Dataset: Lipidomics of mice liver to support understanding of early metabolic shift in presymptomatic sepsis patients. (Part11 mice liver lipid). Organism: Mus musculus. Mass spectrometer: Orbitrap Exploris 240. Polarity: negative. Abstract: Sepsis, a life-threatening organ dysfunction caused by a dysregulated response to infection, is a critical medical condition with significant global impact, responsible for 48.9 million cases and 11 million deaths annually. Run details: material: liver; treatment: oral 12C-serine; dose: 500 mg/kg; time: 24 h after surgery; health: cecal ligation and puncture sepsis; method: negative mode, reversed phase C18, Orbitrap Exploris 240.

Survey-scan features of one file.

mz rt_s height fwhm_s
599.229 397 6.1e4 6
310.870 397 5.8e4 8
603.225 397 5.7e4 6
778.515 397 5.6e4 5
579.224 397 5.4e4 5
554.222 397 5.0e4 5
544.194 397 1.2e5 7
576.863 397 1.1e5 9
246.852 397 8.6e4 6
486.280 397 7.5e4 4
485.272 397 6.5e4 5
278.908 397 5.7e4 7
706.821 397 5.5e4 18
554.869 397 5.3e4 12
588.819 397 5.0e4 6
421.226 398 2.3e5 7
248.960 398 2.0e5 7
931.678 398 1.9e5 5
508.876 398 1.8e5 12
378.918 398 1.8e5 13
248.849 398 1.1e5 5
531.350 398 1.0e5 4
514.275 398 9.9e4 5
446.906 398 8.7e4 5
531.238 398 8.6e4 5
561.374 398 7.1e4 7
316.887 398 7.0e4 8
530.271 398 6.8e4 4
356.923 398 6.7e4 8
305.917 398 6.5e4 8
232.915 398 6.5e4 18
446.845 398 6.3e4 7
424.911 398 6.2e4 11
430.860 398 6.0e4 11
368.889 398 6.0e4 11
641.311 398 5.9e4 7
320.886 398 5.9e4 21
545.233 398 5.7e4 4
456.862 398 5.6e4 11
529.237 398 5.5e4 5
